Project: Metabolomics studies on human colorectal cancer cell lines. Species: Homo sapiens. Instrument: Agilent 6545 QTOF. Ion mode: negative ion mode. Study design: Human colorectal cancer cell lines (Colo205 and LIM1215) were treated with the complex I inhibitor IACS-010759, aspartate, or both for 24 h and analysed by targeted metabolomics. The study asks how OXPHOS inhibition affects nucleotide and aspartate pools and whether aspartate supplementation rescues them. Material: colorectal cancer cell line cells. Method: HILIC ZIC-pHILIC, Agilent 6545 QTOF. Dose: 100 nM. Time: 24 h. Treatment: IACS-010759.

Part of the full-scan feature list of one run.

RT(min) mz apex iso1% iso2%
17.22 145.062 1.1e6 - -
17.22 145.076 4.3e5 - -
17.22 167.044 1.7e4 - -
17.22 426.020 1.4e4 15 -
17.30 292.057 2.1e4 - -
17.31 292.078 1.1e4 - -
17.32 304.069 3.3e4 - -
17.33 304.089 1.6e4 - -
17.34 126.004 4.2e4 4 -
17.34 79.969 4.2e4 - -
17.35 1045.005 1.2e4 - -
17.36 124.026 3.4e5 - -
17.36 126.017 2.2e4 - -
17.38 124.007 1.2e6 - -
17.38 79.958 8.3e4 - -
17.38 125.023 1.5e4 - -
17.41 125.011 2.8e4 - -
17.41 132.030 2.1e4 - -
17.42 132.045 1.1e4 - -
17.43 271.003 1.9e4 10 -
17.43 375.949 1.2e4 - -
17.52 606.073 2.5e4 - -
17.73 117.033 1.3e4 - -
17.77 117.019 2.7e4 - -
17.77 147.044 1.2e4 8 -
17.77 214.048 1.2e4 14 -
17.79 147.030 2.8e4 - -
17.85 400.867 1.3e4 - -
17.96 334.895 1.3e4 - -
18.03 228.931 1.3e4 - -
18.04 122.982 1.2e4 - -
18.05 104.035 9.1e4 4 1
18.06 104.048 4.5e4 5 -
18.07 294.903 1.6e4 - -
18.10 249.994 5.2e4 - -
18.11 188.939 1.7e4 - -
18.18 122.967 2.3e4 - -
18.38 101.024 1.6e4 9 -
18.40 145.014 1.2e4 - -
18.44 78.960 1.2e4 - -
18.47 505.987 3.6e4 - -
18.48 527.969 1.1e4 - -
18.49 506.012 1.9e4 - -
18.57 333.058 1.2e4 - -
18.69 89.025 6.5e4 - -
18.71 89.037 3.4e4 - -
18.72 116.007 1.4e4 - -
18.73 133.014 1.9e6 3 1
18.73 133.034 4.2e5 - -
18.73 134.031 3.3e4 - -
18.75 115.004 2.8e5 - -
18.75 115.016 1.5e5 5 -
18.75 71.024 3.0e4 - -
18.77 71.014 6.1e4 - -
19.03 249.994 5.2e4 - -
19.35 292.891 1.1e4 - -
19.39 174.957 1.3e4 - -
19.45 173.957 1.8e4 - -
19.46 232.924 5.0e4 - -
19.46 232.943 2.5e4 - -
19.49 154.947 9.3e4 - -
19.49 154.962 4.8e4 - -
19.49 136.937 2.4e4 - -
19.51 172.973 7.9e4 - -
19.54 172.958 1.6e5 - -
19.54 417.073 1.0e4 - -
19.60 136.951 1.2e4 - -
19.65 61.989 1.2e4 - -
19.65 155.947 1.2e4 - -
19.65 87.009 1.1e4 - -
19.66 179.056 3.9e5 - -
19.66 179.073 2.1e5 7 2
19.69 161.045 2.0e4 - -
19.70 180.059 2.5e4 - -
19.93 154.062 1.1e4 - -
20.61 160.949 2.2e4 8 -
20.71 116.959 1.5e4 - -
20.76 236.861 1.5e4 - -
20.76 191.019 1.1e4 13 -
20.87 160.965 1.2e4 - -
21.13 60.994 3.4e4 - -
21.13 61.003 1.8e4 - -
21.68 249.027 3.5e5 - -
21.82 249.022 4.4e5 - -
22.59 352.076 1.3e4 - -
22.79 288.949 1.1e4 - -
22.83 174.957 1.5e4 - -
22.92 198.954 1.2e4 - -
22.99 232.943 2.9e4 - -
23.00 154.947 1.1e5 - -
23.01 172.958 2.0e5 - -
23.08 136.951 1.4e4 - -
23.12 292.892 1.8e4 - -
23.14 173.958 2.2e4 - -
23.20 154.962 5.9e4 - -
23.26 232.924 5.7e4 - -
23.26 173.974 1.1e4 - -
23.32 155.947 1.4e4 - -
23.37 417.096 1.1e4 - -
23.45 172.973 9.8e4 - -
23.56 136.937 2.9e4 - -
23.82 196.921 1.1e4 - -
24.01 117.928 1.5e4 - -
24.12 273.883 1.6e4 - -
24.14 350.861 1.3e4 29 -
24.20 176.895 4.1e4 18 -
24.20 176.912 2.0e4 - -
24.22 272.883 6.9e4 - -
24.23 116.928 1.3e5 - -
24.23 195.922 2.6e4 - -
24.24 195.906 5.4e4 - -
24.24 99.938 1.1e4 - -
24.25 248.997 4.4e5 - -
24.25 194.906 3.3e5 - -
24.26 116.941 6.5e4 - -
24.27 194.922 1.6e5 - -
24.29 192.911 1.8e4 - -
24.30 99.926 2.4e4 - -
24.31 272.903 3.2e4 - -
24.31 196.906 2.4e4 - -
24.75 417.095 1.3e4 - -
24.92 435.106 1.4e4 - -
25.18 417.095 1.1e4 - -
25.36 435.106 1.4e4 - -
25.75 435.106 1.5e4 - -
25.90 328.924 2.7e4 - -
25.91 328.945 1.3e4 - -
26.10 417.095 1.0e4 - -
26.12 191.019 1.1e4 - -
26.18 435.106 1.8e4 24 -
26.37 485.902 1.3e4 - -
26.43 417.095 1.1e4 - -
26.48 388.912 1.4e4 - -
26.49 435.106 2.1e4 - -
26.55 484.904 5.1e4 - -
26.57 588.853 1.2e4 - -
26.63 485.903 1.3e4 - -
26.72 435.106 2.2e4 - -
26.74 417.096 1.1e4 - -
26.81 198.955 1.1e4 - -
26.89 486.900 1.1e4 - -
27.08 252.014 4.4e4 - -
27.10 388.890 2.9e4 - -
27.22 417.095 1.2e4 - -
27.23 484.904 5.8e4 - -
27.29 407.903 5.5e4 - -
27.29 436.087 1.2e4 - -
27.34 164.035 1.2e4 - -
27.36 406.901 2.8e5 - -
27.36 406.924 1.5e5 - -
27.36 435.106 2.3e4 - -
27.37 484.879 1.1e5 - -
27.37 562.857 2.8e4 - -
27.39 408.902 4.4e4 - -
27.40 466.868 1.4e4 - -
27.41 485.879 2.6e4 - -
27.45 486.900 1.3e4 - -
27.52 388.912 1.2e4 - -
27.53 252.034 2.3e4 - -
27.57 486.878 2.3e4 - -
27.62 484.904 5.0e4 - -
27.62 435.083 4.5e4 - -
27.62 435.106 2.4e4 30 -
27.68 388.912 1.1e4 - -
27.85 237.124 4.9e4 16 -
27.86 484.903 3.1e4 - -
27.90 411.089 2.3e4 - -
27.91 237.143 2.5e4 - -
28.06 239.139 1.7e4 - -
28.19 417.095 1.1e4 33 -
28.43 173.957 2.6e4 - -
28.48 155.947 1.5e4 - -
28.51 173.974 1.4e4 - -
28.53 136.937 3.4e4 - -
28.55 172.973 1.2e5 - -
28.55 174.957 2.1e4 - -
28.55 310.903 1.5e4 - -
28.56 154.947 1.3e5 - -
28.56 292.911 1.4e4 - -
28.57 234.923 1.0e4 - -
28.58 172.958 2.4e5 - -
28.58 156.946 1.1e4 - -
28.59 154.962 6.5e4 - -
28.60 136.951 1.7e4 - -
28.73 116.929 2.1e4 - -
28.74 194.905 1.2e5 - -
28.74 188.035 5.8e4 15 -
28.74 194.922 5.7e4 15 -
28.74 144.045 5.4e4 11 -
28.74 272.882 3.8e4 22 -
28.74 144.060 3.1e4 9 -
28.74 188.051 3.1e4 - -
28.74 170.996 2.4e4 - -
28.74 238.978 2.1e4 - -
28.74 195.905 2.0e4 - -
28.74 288.974 1.9e4 - -
28.74 223.170 1.9e4 25 -
28.74 272.902 1.7e4 - -
28.74 267.159 1.6e4 27 -
28.74 130.993 1.4e4 - -
